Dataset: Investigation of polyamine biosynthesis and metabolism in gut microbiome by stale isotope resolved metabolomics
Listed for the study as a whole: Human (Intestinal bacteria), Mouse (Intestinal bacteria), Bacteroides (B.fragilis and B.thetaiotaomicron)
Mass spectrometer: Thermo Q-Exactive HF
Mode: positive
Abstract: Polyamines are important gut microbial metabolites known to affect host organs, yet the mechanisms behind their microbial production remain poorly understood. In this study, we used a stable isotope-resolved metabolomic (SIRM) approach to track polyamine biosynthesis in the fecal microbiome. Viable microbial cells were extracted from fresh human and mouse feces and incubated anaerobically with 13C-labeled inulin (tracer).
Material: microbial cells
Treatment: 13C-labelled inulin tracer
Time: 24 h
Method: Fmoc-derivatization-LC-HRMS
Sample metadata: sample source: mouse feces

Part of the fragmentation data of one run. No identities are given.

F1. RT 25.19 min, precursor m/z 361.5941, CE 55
{"mz": [50.2471,58.4184,64.5772,83.7084,92.5764,105.8915,120.2100,207.1044], "intensity": [83,81,77,89,82,75,100,81]}

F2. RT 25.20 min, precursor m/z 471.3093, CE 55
{"mz": [87.9790,123.0502,204.8591,457.8979], "intensity": [67,77,76,100]}

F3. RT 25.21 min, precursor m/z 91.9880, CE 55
{"mz": [50.3028,53.5960,62.5407,65.9768,69.3669,90.4412], "intensity": [84,89,92,100,92,99]}

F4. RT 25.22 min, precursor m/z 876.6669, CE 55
{"mz": [62.1071,86.8405,145.3206,852.1845], "intensity": [71,94,100,95]}

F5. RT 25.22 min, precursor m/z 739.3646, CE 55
{"mz": [56.1133,61.2203,61.6527,63.0091,64.4457,65.7168,79.2035,80.2895,85.0625,94.4445], "intensity": [83,78,89,84,87,80,82,77,100,96]}

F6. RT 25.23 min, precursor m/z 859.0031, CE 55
{"mz": [91.1113,187.8844,295.3328,550.2525,575.2645,724.7573], "intensity": [88,77,99,94,100,97]}

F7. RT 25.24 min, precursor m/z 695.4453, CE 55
{"mz": [147.8680,288.8756,304.2651,377.9315], "intensity": [75,100,83,82]}

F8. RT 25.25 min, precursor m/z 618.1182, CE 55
{"mz": [59.7249,395.4142], "intensity": [66,100]}

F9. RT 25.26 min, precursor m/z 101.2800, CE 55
{"mz": [58.5015,64.9523,69.2064,71.3946,71.7703], "intensity": [84,87,100,74,78]}

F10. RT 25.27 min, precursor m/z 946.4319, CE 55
{"mz": [70.0817,103.0984,132.0974,176.1521,408.0196,409.4449,432.0975,541.8964,812.2390], "intensity": [77,92,85,89,92,98,100,90,91]}

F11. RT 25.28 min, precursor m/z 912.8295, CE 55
{"mz": [63.9374,166.1646,360.2732,528.6027,588.3348], "intensity": [79,68,72,86,100]}

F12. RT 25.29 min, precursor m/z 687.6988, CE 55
{"mz": [54.5694,62.9797,145.7139,145.7264,154.4160,162.3121,297.0904,333.2422], "intensity": [87,78,83,89,100,94,92,90]}

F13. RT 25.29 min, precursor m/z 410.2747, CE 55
{"mz": [63.2451,63.8991,82.1012,161.2426,315.4817], "intensity": [76,100,85,90,93]}

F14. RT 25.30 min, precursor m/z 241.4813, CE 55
{"mz": [51.6559,57.3891,59.2643,65.3776,112.5362,127.8236,134.6473,137.8017,161.0238,183.3275,212.3236,228.4983], "intensity": [61,63,66,56,87,74,77,76,77,85,76,100]}

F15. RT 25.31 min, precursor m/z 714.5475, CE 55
{"mz": [51.0567,55.0234,115.8879,116.0111,492.7516], "intensity": [73,78,83,100,96]}

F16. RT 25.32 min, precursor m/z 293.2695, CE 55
{"mz": [54.1488,78.2452,80.5541,119.6224,215.7900,279.2776], "intensity": [76,95,83,93,100,91]}

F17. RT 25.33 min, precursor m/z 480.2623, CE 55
{"mz": [55.5371,59.8526,68.3863,92.2753,113.9323,130.0329,132.4326,313.1322], "intensity": [83,83,83,100,93,95,95,98]}

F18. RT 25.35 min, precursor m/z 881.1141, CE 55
{"mz": [352.4093,589.7449,592.9777,696.2224], "intensity": [98,100,100,100]}

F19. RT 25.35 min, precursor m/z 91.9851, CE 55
{"mz": [50.4479,53.7654,63.5318,80.5796], "intensity": [76,100,88,86]}

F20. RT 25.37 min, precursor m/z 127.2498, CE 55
{"mz": [68.6321,73.3925,86.1530,87.7250,120.4284], "intensity": [100,99,88,94,98]}

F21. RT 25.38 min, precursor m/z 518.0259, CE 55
{"mz": [182.9356,196.2165,353.7643,515.2501], "intensity": [84,89,100,85]}

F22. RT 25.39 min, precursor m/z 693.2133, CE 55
{"mz": [69.8896,181.9955,329.1256,616.4105], "intensity": [95,93,85,100]}

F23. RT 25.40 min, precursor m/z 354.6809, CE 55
{"mz": [63.2694,63.7959,69.4980,77.1420,81.3542,145.8637,202.5449,302.9072], "intensity": [78,78,92,86,76,100,88,85]}

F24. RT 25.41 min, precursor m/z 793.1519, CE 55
{"mz": [66.0374,67.9346,84.8737,312.0229,375.0084,398.3488], "intensity": [71,79,100,91,94,98]}

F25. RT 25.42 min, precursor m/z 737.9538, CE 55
{"mz": [70.0917,124.0572,194.8481,308.1735,401.7087,404.6741], "intensity": [72,70,83,86,93,100]}

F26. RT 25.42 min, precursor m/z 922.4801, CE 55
{"mz": [126.9685,290.7721,324.7582,508.9772,865.1050,881.0843], "intensity": [72,90,70,100,91,98]}

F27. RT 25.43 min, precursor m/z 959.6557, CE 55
{"mz": [81.0777,101.6882,105.3130,231.3224,292.1605,402.4110], "intensity": [91,83,83,100,94,99]}

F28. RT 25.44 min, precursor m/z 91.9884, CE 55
{"mz": [55.7130,60.6871,75.3707], "intensity": [78,87,100]}

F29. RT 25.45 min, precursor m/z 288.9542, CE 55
{"mz": [57.1967,63.1859,68.4237,79.6480,92.6930,101.8871,146.4286,154.4992,202.1701,204.5613,255.9603], "intensity": [71,70,68,100,76,84,87,77,91,83,83]}

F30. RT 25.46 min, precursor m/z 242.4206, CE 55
{"mz": [51.1829,57.0590,110.7652,115.7293,163.1861,198.0079], "intensity": [89,79,100,99,95,99]}

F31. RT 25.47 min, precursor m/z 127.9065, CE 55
{"mz": [69.5828,69.6229], "intensity": [88,100]}

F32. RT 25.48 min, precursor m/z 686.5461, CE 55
{"mz": [63.0838,98.1148,131.9906,135.9697,241.8221,315.7094,396.8742,397.3458,434.6503,536.0950,541.1289], "intensity": [61,79,92,87,72,76,100,77,80,81,96]}

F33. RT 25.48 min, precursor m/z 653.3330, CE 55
{"mz": [60.2254,74.4273,85.3646,153.4514,166.5702,386.2372,424.3103], "intensity": [56,61,73,100,70,88,80]}

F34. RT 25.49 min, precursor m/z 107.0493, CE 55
{"mz": [56.7827,64.8934,78.7903,79.3526,87.4451,89.9364], "intensity": [77,83,82,79,100,96]}

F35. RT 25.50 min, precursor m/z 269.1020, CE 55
{"mz": [56.9842,76.9373,87.9376,160.0834], "intensity": [81,90,93,100]}

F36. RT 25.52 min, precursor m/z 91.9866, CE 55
{"mz": [76.3200], "intensity": [100]}

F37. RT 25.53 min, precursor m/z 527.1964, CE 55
{"mz": [57.2040,58.6073,59.1357,62.4241,67.3616,85.8609,86.9179,191.5315,275.9668], "intensity": [70,84,69,70,76,77,78,100,92]}

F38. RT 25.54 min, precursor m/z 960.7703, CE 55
{"mz": [68.2020,72.3692,77.4572,81.3870,131.4962,347.3842,354.5822,400.7543,750.9857], "intensity": [94,89,96,75,100,98,96,95,93]}

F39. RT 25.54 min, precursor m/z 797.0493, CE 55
{"mz": [56.9416,68.5663,68.9092,75.4429,79.1504,85.8472,94.2922,95.2221,111.1544,150.7962,236.5500,258.4307,285.5411,322.7287], "intensity": [70,72,85,84,71,67,70,73,71,82,92,83,100,80]}

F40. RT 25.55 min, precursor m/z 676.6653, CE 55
{"mz": [82.0126,93.9614,127.0252,308.8589,359.2830,373.9838,547.1061,582.6325,658.3491], "intensity": [77,69,78,70,71,80,77,87,100]}

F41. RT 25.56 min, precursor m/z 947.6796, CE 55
{"mz": [74.1014,126.9128,357.0200,368.0584,520.3558], "intensity": [84,90,100,90,92]}

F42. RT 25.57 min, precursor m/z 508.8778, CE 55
{"mz": [53.4791,56.7858,67.8666,76.3687,77.2654,102.8228,151.2242,350.2656], "intensity": [77,100,83,74,70,83,81,81]}

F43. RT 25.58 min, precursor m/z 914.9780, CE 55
{"mz": [72.4926,96.7705,105.6656,108.5586,155.6918,215.2736,521.4395], "intensity": [87,86,76,78,93,100,93]}

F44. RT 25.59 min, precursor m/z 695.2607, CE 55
{"mz": [107.9104,259.1593,401.9974,405.0572,537.1914], "intensity": [74,97,91,93,100]}

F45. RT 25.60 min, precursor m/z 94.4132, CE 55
{"mz": [52.4892,57.1311,58.1127,66.8535,74.8141], "intensity": [100,95,88,99,97]}

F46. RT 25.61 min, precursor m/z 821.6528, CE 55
{"mz": [67.5923,72.4391,72.7414,74.4632,75.6112,80.4043,89.1610,94.9477,117.4932,149.8242,574.0128], "intensity": [73,79,81,72,75,72,79,79,100,89,95]}

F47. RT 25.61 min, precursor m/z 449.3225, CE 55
{"mz": [77.9005,164.9187,243.1481,280.9417], "intensity": [84,98,100,87]}

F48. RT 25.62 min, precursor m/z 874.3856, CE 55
{"mz": [72.9223,78.0408,573.1798,861.1232], "intensity": [64,78,100,83]}

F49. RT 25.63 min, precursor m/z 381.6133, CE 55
{"mz": [75.0225,84.0645,255.7457,297.7967], "intensity": [72,82,92,100]}

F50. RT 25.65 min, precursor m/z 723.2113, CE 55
{"mz": [50.3505,50.6237,53.9767,68.5862,78.3723,80.3505,84.1755,138.2307,194.8462,377.9803], "intensity": [66,63,80,67,76,69,90,81,100,95]}

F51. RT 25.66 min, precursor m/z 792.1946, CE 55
{"mz": [93.8800,142.8965,226.9797,248.0377,314.8592,315.6594,415.7433,492.0029,701.6541,773.8419], "intensity": [71,66,100,73,74,70,75,72,77,95]}

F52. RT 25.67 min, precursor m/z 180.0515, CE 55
{"mz": [54.1655,64.9534,70.0693], "intensity": [91,99,100]}

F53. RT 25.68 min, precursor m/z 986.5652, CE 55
{"mz": [77.9050,137.8962,358.0279,560.2527,615.3661], "intensity": [66,84,91,93,100]}

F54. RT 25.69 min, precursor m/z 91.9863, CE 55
{"mz": [60.4909,85.1703,85.5522], "intensity": [96,100,90]}

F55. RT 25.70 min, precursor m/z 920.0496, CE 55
{"mz": [65.8317,84.7666,91.6141,131.4395,139.3127,582.3734,847.6317], "intensity": [68,100,77,74,83,92,94]}

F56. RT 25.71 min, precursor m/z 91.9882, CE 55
{"mz": [53.9954,73.0811,79.0479,84.9616], "intensity": [77,100,98,97]}

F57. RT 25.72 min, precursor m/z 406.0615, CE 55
{"mz": [50.9078,55.0660,110.1195,183.7829], "intensity": [61,69,100,79]}

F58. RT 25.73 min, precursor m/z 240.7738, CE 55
{"mz": [53.1484,72.8526,78.2236,163.4582,180.3992,184.1378,200.0511], "intensity": [89,79,76,84,100,80,95]}

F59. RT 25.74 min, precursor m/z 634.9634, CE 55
{"mz": [119.0195,165.0391,168.9227,246.0858,404.2258], "intensity": [89,97,91,96,100]}

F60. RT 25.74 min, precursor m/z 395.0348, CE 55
{"mz": [52.5528,70.1534,82.7163,93.9336,208.5960], "intensity": [81,94,91,93,100]}
